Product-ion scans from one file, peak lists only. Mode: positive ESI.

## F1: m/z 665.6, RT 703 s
{"peaks": [[541.9,999],[647.2,589],[524.0,464],[485.0,361],[619.0,321],[523.2,293],[605.2,286],[648.2,203],[608.2,192],[543.0,188]]}

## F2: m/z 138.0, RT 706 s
{"peaks": [[121.0,999],[81.0,908],[95.0,748],[109.1,720],[118.9,559],[110.0,342],[119.9,203],[93.9,198],[96.0,148],[92.9,117]]}

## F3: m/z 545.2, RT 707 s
{"peaks": [[365.0,999],[527.2,154],[526.3,137],[454.0,98],[455.0,81],[499.1,70],[374.4,67],[454.5,61],[373.1,60],[484.6,57]]}

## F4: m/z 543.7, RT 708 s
{"peaks": [[525.2,999],[524.1,695],[524.6,442],[498.1,418],[526.2,321],[483.0,314],[381.1,308],[372.2,278],[533.2,269],[364.2,268]]}

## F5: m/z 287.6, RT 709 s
{"peaks": [[268.9,999],[269.9,777],[227.0,522],[240.9,304],[242.1,238],[277.6,236],[243.1,223],[245.1,189],[271.2,173],[156.0,156]]}

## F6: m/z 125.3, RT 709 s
{"peaks": [[84.9,999],[107.9,711],[107.0,581],[97.0,213],[81.0,159],[112.9,113],[83.0,75],[84.0,61],[109.0,53],[95.0,40]]}

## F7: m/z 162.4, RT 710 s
{"peaks": [[144.0,999],[101.9,191],[144.9,172],[120.0,41],[105.0,21]]}

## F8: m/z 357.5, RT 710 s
{"peaks": [[339.0,999],[340.1,460],[338.1,257],[341.1,86],[297.0,76],[313.2,72],[312.0,64],[229.1,63],[276.1,63],[310.1,61]]}

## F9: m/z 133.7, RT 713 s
{"peaks": [[104.9,999],[87.0,959],[116.0,913],[115.0,349],[87.9,328],[91.0,289],[86.0,113],[106.0,100]]}

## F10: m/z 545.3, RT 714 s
{"peaks": [[365.0,999],[526.1,152],[527.1,137],[454.9,122],[454.1,64],[528.1,52],[485.1,43],[374.1,41],[372.9,40],[498.1,38]]}

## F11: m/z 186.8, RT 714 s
{"peaks": [[169.0,999],[168.0,230],[126.9,123],[128.0,96],[130.2,79],[159.1,49],[145.0,41],[116.1,37],[60.1,35],[121.9,32]]}

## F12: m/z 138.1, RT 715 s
{"peaks": [[120.9,999],[95.0,941],[81.0,546],[119.0,394],[109.0,269],[110.0,176],[120.0,171],[93.0,77],[94.0,65],[96.0,57]]}

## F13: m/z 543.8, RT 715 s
{"peaks": [[525.1,999],[526.2,793],[363.0,666],[524.0,655],[453.0,551],[499.2,490],[381.0,433],[527.2,370],[496.9,370],[371.8,319]]}

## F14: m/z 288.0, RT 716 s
{"peaks": [[269.0,999],[270.0,577],[240.9,495],[227.0,442],[271.0,394],[242.0,191],[259.1,161],[242.9,160],[117.0,151],[229.1,127]]}

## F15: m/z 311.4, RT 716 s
{"peaks": [[293.0,999],[275.2,392],[292.0,368],[210.9,239],[294.1,233],[181.9,141],[213.1,113],[212.0,79],[266.1,75],[302.2,74]]}

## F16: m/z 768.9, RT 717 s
{"peaks": [[749.3,999],[751.3,932],[597.6,675],[750.2,642],[516.2,549],[516.9,521],[487.2,520],[723.1,434],[598.3,405],[605.9,376]]}

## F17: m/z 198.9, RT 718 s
{"peaks": [[180.0,999],[154.0,918],[181.0,565],[162.9,305],[157.9,258],[155.0,143],[85.0,114],[153.0,101],[111.0,67],[151.9,66]]}

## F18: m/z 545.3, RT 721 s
{"peaks": [[365.0,999],[527.1,142],[454.3,129],[526.1,113],[499.1,71],[455.1,62],[528.3,44],[485.1,34],[373.7,32],[500.2,31]]}

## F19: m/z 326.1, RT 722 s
{"peaks": [[162.9,999],[288.8,863],[270.8,643],[144.9,500],[307.0,252],[308.0,141],[126.9,133],[309.0,77],[316.8,58],[316.0,57]]}

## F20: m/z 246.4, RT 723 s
{"peaks": [[229.0,999],[117.9,588],[228.0,398],[230.0,301],[201.0,200],[227.0,190],[86.1,167],[175.0,142],[200.0,138],[147.0,126]]}

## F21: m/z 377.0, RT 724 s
{"peaks": [[243.0,999],[359.0,499],[358.1,373],[244.0,138],[230.0,111],[359.9,108],[140.1,66],[197.0,62],[286.8,61],[316.1,57]]}

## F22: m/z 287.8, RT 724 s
{"peaks": [[269.0,999],[240.9,930],[270.0,668],[226.9,521],[271.2,291],[242.0,227],[244.8,142],[130.0,142],[278.9,137],[244.0,131]]}

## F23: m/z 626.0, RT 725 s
{"peaks": [[607.3,999],[351.2,949],[369.2,347],[608.3,276],[352.2,245],[365.1,97],[333.2,82],[370.2,63],[383.3,42],[589.2,28]]}

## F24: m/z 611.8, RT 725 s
{"peaks": [[593.2,999],[351.2,662],[337.2,382],[594.2,324],[369.2,229],[355.1,199],[564.9,153],[352.2,143],[543.1,114],[338.2,100]]}

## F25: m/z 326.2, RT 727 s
{"peaks": [[162.9,999],[288.8,839],[270.8,636],[144.9,597],[307.0,338],[308.1,264],[127.1,160],[280.2,87],[309.2,77],[279.0,64]]}

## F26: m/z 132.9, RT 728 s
{"peaks": [[86.0,999],[104.9,245],[87.0,138],[91.0,67],[115.0,47]]}

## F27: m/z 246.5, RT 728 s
{"peaks": [[229.0,999],[118.0,619],[228.0,305],[230.0,256],[201.0,214],[202.0,137],[147.0,121],[86.0,120],[148.0,104],[211.0,98]]}

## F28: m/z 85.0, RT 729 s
{"peaks": [[57.1,999],[67.1,124],[56.6,115],[68.0,39]]}

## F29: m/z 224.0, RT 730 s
{"peaks": [[176.9,999],[96.0,250],[133.9,112],[205.0,101],[178.0,92],[207.0,83],[205.9,66],[195.0,32],[179.0,27],[138.9,25]]}

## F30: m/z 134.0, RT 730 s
{"peaks": [[105.0,999],[90.9,223],[115.9,175],[87.0,172],[87.9,69],[106.0,53],[115.0,42]]}

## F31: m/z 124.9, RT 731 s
{"peaks": [[106.9,999],[105.9,372],[96.9,296],[81.0,190],[82.0,176],[83.0,132],[84.0,94],[80.0,89],[96.0,82],[74.1,61]]}

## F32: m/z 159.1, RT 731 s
{"peaks": [[112.0,999],[106.8,966],[113.9,865],[116.9,403],[115.0,350],[140.9,322],[90.9,271],[132.0,239],[113.0,179],[70.0,173]]}

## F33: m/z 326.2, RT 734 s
{"peaks": [[162.9,999],[288.7,869],[270.9,700],[144.9,580],[307.0,340],[126.9,164],[308.1,161],[309.0,68],[265.0,56],[279.0,52]]}

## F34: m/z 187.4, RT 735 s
{"peaks": [[169.0,999],[146.0,608],[115.9,517],[130.1,385],[144.9,343],[170.0,309],[159.0,255],[127.1,221],[128.0,175],[142.9,163]]}

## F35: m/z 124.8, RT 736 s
{"peaks": [[107.0,999],[81.0,359],[96.9,308],[105.9,299],[81.9,152],[82.9,119],[96.1,87],[69.0,75],[94.9,72],[74.2,67]]}

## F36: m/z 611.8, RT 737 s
{"peaks": [[593.3,999],[351.2,599],[337.2,289],[594.3,205],[369.2,181],[355.2,161],[352.2,149],[564.9,111],[543.1,103],[338.2,85]]}

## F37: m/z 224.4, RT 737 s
{"peaks": [[178.0,999],[207.0,401],[176.9,378],[96.0,334],[205.0,134],[206.0,112],[178.9,63],[134.0,42],[165.0,38],[196.9,36]]}

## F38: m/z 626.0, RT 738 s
{"peaks": [[351.2,999],[607.3,759],[369.2,316],[608.3,245],[352.2,216],[606.7,120],[365.2,72],[333.2,71],[370.2,64],[383.2,29]]}

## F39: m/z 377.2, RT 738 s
{"peaks": [[243.0,999],[359.0,559],[358.1,329],[139.9,274],[244.0,169],[360.0,158],[230.0,127],[316.8,106],[196.8,68],[214.0,67]]}

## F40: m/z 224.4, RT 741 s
{"peaks": [[177.9,999],[95.9,797],[207.0,740],[206.0,403],[205.0,321],[164.9,221],[176.9,192],[194.9,189],[134.9,168],[179.1,158]]}

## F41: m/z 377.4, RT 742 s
{"peaks": [[243.0,999],[359.1,637],[358.1,334],[360.1,250],[243.9,154],[197.0,101],[316.7,96],[367.3,78],[332.0,61],[214.0,59]]}

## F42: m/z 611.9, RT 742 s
{"peaks": [[593.3,999],[351.2,594],[337.2,305],[594.3,291],[565.0,235],[369.2,202],[355.2,161],[352.2,139],[527.0,130],[543.0,119]]}

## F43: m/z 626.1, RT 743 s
{"peaks": [[351.2,999],[607.3,915],[369.2,325],[352.2,272],[608.3,263],[365.2,94],[370.2,91],[333.2,76],[606.4,53],[383.2,41]]}

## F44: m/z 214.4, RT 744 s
{"peaks": [[197.0,999],[116.0,891],[196.0,800],[195.0,672],[69.9,360],[167.9,248],[155.0,244],[122.9,161],[169.1,160],[170.0,139]]}

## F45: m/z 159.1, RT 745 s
{"peaks": [[112.0,999],[113.9,715],[115.0,296],[141.0,206],[132.0,182],[106.9,173],[113.0,152],[70.0,138],[140.0,137],[116.9,106]]}

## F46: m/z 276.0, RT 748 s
{"peaks": [[146.0,999],[257.0,481],[146.9,422],[258.0,352],[259.0,312],[118.0,280],[127.9,172],[129.0,128],[158.0,126],[207.0,92]]}

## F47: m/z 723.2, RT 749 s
{"peaks": [[623.2,999],[705.3,915],[380.1,586],[516.1,516],[703.9,441],[706.3,377],[527.1,358],[624.2,299],[381.0,288],[676.1,264]]}

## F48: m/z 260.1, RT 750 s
{"peaks": [[242.0,999],[213.0,930],[241.0,544],[250.5,362],[243.0,350],[251.0,293],[214.0,256],[215.1,233],[132.0,217],[170.8,185]]}

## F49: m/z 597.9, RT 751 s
{"peaks": [[579.3,999],[323.2,687],[580.3,288],[341.2,236],[351.2,176],[324.2,167],[337.1,157],[342.2,80],[355.2,67],[305.2,56]]}

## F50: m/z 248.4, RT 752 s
{"peaks": [[188.9,999],[229.0,990],[117.9,769],[230.0,603],[231.0,312],[201.0,184],[203.0,150],[148.0,143],[147.0,116],[211.0,112]]}

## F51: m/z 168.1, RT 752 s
{"peaks": [[150.0,999],[121.0,818],[125.9,671],[149.0,497],[138.9,194],[151.9,157],[124.0,134],[126.9,131],[94.9,126],[120.0,103]]}

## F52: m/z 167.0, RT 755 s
{"peaks": [[119.9,999],[125.9,128],[148.9,106],[121.0,88],[138.9,20]]}

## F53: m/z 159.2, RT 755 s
{"peaks": [[112.0,999],[113.9,789],[106.9,472],[115.0,365],[132.0,246],[140.9,239],[116.9,229],[113.0,202],[70.0,171],[90.8,151]]}

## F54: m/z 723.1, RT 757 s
{"peaks": [[440.9,999],[704.3,945],[623.3,594],[381.0,484],[675.5,330],[705.3,320],[602.2,285],[607.3,275],[380.0,253],[706.3,246]]}

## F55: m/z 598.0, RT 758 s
{"peaks": [[579.3,999],[323.1,707],[341.2,237],[580.3,234],[351.2,230],[324.2,164],[337.1,147],[369.2,66],[342.1,61],[352.2,60]]}

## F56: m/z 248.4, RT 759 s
{"peaks": [[230.0,999],[188.9,930],[229.0,687],[231.0,246],[117.9,199],[146.9,171],[216.9,141],[204.0,132],[203.1,132],[239.2,127]]}

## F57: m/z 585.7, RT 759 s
{"peaks": [[568.2,999],[467.1,723],[567.3,574],[385.2,495],[566.2,471],[527.1,341],[569.2,265],[439.1,245],[425.1,235],[468.2,233]]}

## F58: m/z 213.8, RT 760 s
{"peaks": [[194.9,999],[116.0,554],[196.0,260],[70.0,209],[185.0,155],[123.0,104],[197.0,93],[167.0,92],[151.9,90],[167.9,70]]}

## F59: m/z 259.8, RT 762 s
{"peaks": [[213.0,999],[250.8,828],[242.0,765],[241.0,715],[175.0,426],[214.1,336],[104.9,289],[215.0,289],[143.9,224],[242.9,207]]}

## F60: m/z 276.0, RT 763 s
{"peaks": [[146.0,999],[147.0,521],[257.0,359],[258.0,317],[259.0,174],[128.0,172],[128.9,138],[118.0,125],[130.0,77],[158.1,45]]}

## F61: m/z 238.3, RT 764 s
{"peaks": [[220.0,999],[221.0,555],[201.1,465],[219.0,427],[195.0,421],[202.0,376],[208.9,310],[176.9,283],[192.1,217],[193.0,185]]}

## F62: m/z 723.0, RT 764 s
{"peaks": [[440.9,999],[675.4,331],[380.9,308],[705.4,276],[704.4,204],[560.0,194],[703.9,189],[703.3,184],[676.4,167],[380.2,161]]}

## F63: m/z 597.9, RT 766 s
{"peaks": [[579.3,999],[323.2,634],[580.3,260],[341.2,218],[351.2,208],[337.2,153],[324.2,130],[369.2,71],[305.1,67],[355.1,57]]}

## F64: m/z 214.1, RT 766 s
{"peaks": [[195.0,999],[115.9,479],[195.9,332],[197.0,214],[69.9,206],[170.0,110],[185.0,108],[167.0,95],[168.0,95],[123.0,83]]}

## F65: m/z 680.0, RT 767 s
{"peaks": [[499.0,999],[632.8,821],[507.9,779],[527.1,705],[337.0,624],[528.1,542],[507.1,481],[536.1,451],[543.0,380],[606.1,379]]}

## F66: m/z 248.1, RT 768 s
{"peaks": [[229.0,999],[118.0,663],[230.0,380],[201.0,166],[189.0,162],[210.9,108],[231.0,102],[147.1,96],[148.0,95],[203.0,80]]}

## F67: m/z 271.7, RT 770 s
{"peaks": [[224.8,999],[253.0,470],[254.0,430],[201.0,160],[211.0,151],[255.0,146],[128.0,138],[229.0,118],[228.0,110],[212.1,97]]}

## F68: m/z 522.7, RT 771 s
{"peaks": [[486.6,999],[324.9,720],[504.8,234],[504.1,171],[342.3,160],[342.9,109],[503.2,95],[179.0,43],[180.9,42],[365.0,35]]}

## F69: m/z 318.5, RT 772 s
{"peaks": [[300.0,999],[301.0,946],[204.1,378],[299.1,315],[189.0,286],[272.1,263],[158.0,237],[146.9,173],[259.1,167],[274.1,141]]}

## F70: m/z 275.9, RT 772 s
{"peaks": [[146.0,999],[257.0,413],[257.9,225],[128.0,209],[129.0,155],[146.9,137],[118.1,103],[259.0,93],[206.9,79],[248.0,56]]}

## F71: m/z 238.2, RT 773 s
{"peaks": [[220.0,999],[219.1,559],[201.0,514],[220.9,473],[195.0,372],[202.0,342],[208.9,331],[145.9,254],[176.9,253],[192.0,248]]}

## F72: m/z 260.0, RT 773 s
{"peaks": [[213.0,999],[250.5,597],[241.0,574],[242.0,492],[251.0,315],[229.7,250],[178.0,243],[169.2,235],[175.1,169],[105.1,154]]}

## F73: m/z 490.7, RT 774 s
{"peaks": [[147.9,999],[472.1,530],[471.2,231],[473.1,184],[347.0,170],[400.0,135],[319.5,65],[445.0,64],[446.1,63],[360.1,61]]}

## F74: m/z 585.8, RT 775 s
{"peaks": [[568.2,999],[467.2,733],[567.2,567],[566.3,547],[385.2,517],[527.0,297],[569.2,240],[468.2,240],[439.2,228],[425.1,206]]}

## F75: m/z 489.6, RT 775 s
{"peaks": [[471.2,999],[326.9,677],[284.0,664],[285.0,598],[470.2,592],[472.3,250],[429.0,163],[388.3,158],[267.0,151],[445.2,133]]}

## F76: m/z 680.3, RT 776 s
{"peaks": [[499.0,999],[632.9,604],[528.1,516],[508.3,457],[338.0,456],[507.6,416],[337.0,372],[527.1,360],[543.1,352],[661.2,337]]}

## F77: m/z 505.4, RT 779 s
{"peaks": [[487.2,999],[461.0,600],[365.0,590],[486.1,512],[417.1,366],[488.2,271],[162.9,239],[415.2,188],[386.9,187],[373.0,175]]}

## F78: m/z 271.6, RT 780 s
{"peaks": [[224.9,999],[253.1,532],[254.0,259],[211.0,189],[255.0,107],[212.0,90],[201.0,87],[229.0,74],[262.9,73],[127.9,66]]}

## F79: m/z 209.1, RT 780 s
{"peaks": [[191.0,999],[96.0,360],[190.0,328],[166.0,314],[192.1,302],[181.0,207],[151.0,198],[172.9,192],[166.9,159],[149.0,155]]}

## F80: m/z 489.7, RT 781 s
{"peaks": [[471.2,999],[327.0,863],[470.2,654],[472.1,437],[360.1,275],[480.2,224],[285.1,181],[284.1,161],[444.2,150],[445.3,144]]}

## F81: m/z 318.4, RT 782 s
{"peaks": [[300.0,999],[301.1,687],[147.0,599],[299.0,451],[146.0,313],[189.0,267],[204.0,236],[186.9,224],[272.0,206],[228.9,166]]}

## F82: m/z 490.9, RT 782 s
{"peaks": [[472.1,999],[147.9,768],[473.1,528],[347.0,437],[471.3,149],[400.2,137],[446.0,130],[329.0,119],[360.1,109],[319.6,105]]}

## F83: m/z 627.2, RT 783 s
{"peaks": [[607.3,999],[351.2,718],[608.3,352],[369.2,251],[352.2,236],[370.2,81],[609.3,73],[365.2,49],[333.2,40],[467.1,40]]}

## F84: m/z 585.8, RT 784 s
{"peaks": [[568.2,999],[467.1,646],[567.3,539],[385.1,519],[566.3,409],[527.1,280],[569.2,275],[468.1,256],[550.2,235],[425.1,226]]}

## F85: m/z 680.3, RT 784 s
{"peaks": [[499.0,999],[338.1,538],[528.1,503],[508.3,495],[337.0,483],[632.9,467],[661.2,385],[527.1,379],[606.0,378],[543.0,363]]}

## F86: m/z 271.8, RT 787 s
{"peaks": [[224.9,999],[253.0,683],[254.0,572],[255.0,253],[263.1,245],[201.0,235],[211.0,200],[212.0,170],[228.1,164],[128.0,158]]}

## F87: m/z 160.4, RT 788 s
{"peaks": [[132.0,999],[142.0,298],[116.0,217],[132.9,180],[114.0,150],[104.9,136],[119.0,121],[101.0,108],[131.0,108],[118.0,86]]}

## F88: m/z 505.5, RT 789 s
{"peaks": [[487.2,999],[365.0,661],[486.1,661],[461.1,543],[488.2,435],[417.0,403],[162.9,286],[415.1,214],[387.1,195],[359.9,157]]}

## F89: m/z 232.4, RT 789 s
{"peaks": [[213.0,999],[213.9,974],[187.0,930],[172.0,788],[188.0,739],[215.0,563],[130.0,464],[126.0,343],[189.1,338],[185.0,316]]}

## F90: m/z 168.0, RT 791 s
{"peaks": [[125.9,999],[149.9,723],[121.0,599],[148.9,583],[139.0,199],[126.9,116],[95.0,112],[124.0,110],[107.0,102],[124.9,85]]}

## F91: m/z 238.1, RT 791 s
{"peaks": [[219.0,999],[220.0,972],[221.0,705],[145.9,638],[195.0,596],[201.0,569],[209.0,516],[165.9,322],[202.0,305],[176.9,286]]}

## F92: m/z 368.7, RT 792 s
{"peaks": [[350.1,999],[351.1,389],[206.1,270],[204.9,203],[307.9,150],[332.0,137],[204.0,127],[253.0,124],[324.0,114],[327.1,96]]}

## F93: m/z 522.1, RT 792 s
{"peaks": [[324.9,999],[486.3,972],[486.9,560],[505.0,489],[504.2,474],[503.2,287],[178.9,238],[342.4,180],[350.0,142],[342.9,139]]}

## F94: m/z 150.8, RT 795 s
{"peaks": [[133.0,999],[109.9,440],[127.9,153],[93.0,94],[107.0,41],[109.0,36],[123.0,25]]}

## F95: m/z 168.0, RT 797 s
{"peaks": [[121.0,999],[125.8,708],[148.9,541],[150.0,310],[138.9,253],[95.0,145],[120.0,142],[124.0,134],[123.0,103],[125.0,83]]}

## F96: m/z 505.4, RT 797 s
{"peaks": [[487.1,999],[365.0,675],[486.1,674],[488.2,376],[461.1,262],[162.9,216],[387.1,215],[376.1,133],[417.0,133],[460.1,118]]}

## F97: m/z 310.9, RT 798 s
{"peaks": [[292.0,999],[293.1,540],[264.0,264],[250.0,215],[197.1,162],[213.0,160],[194.9,139],[266.0,137],[282.1,132],[265.0,116]]}

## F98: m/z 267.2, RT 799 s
{"peaks": [[249.0,999],[248.0,537],[221.0,138],[250.1,125],[239.0,103],[177.0,91],[133.9,85],[207.0,85],[164.9,78],[224.0,76]]}

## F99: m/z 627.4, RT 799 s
{"peaks": [[608.3,999],[352.2,523],[351.2,369],[609.3,243],[370.2,183],[369.2,151],[467.1,101],[353.2,98],[543.0,84],[580.9,78]]}

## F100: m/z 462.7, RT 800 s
{"peaks": [[444.1,999],[443.2,438],[445.1,330],[333.1,157],[343.2,131],[417.1,124],[301.0,123],[418.1,121],[347.0,111],[365.1,94]]}

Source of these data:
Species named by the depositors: Data from multiple bacteria
Instrument: LTQ FT
Preparation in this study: Direct infusion of bacterial extracts or nanoDESI-MS/MS sampling from agar cultures on LTQ FT instrument.
Medium: ISP2 agar
Method: nanoDESI-MS/MS direct sampling
Dataset: Molecular networking as a dereplication strategy -Figure 4
MassIVE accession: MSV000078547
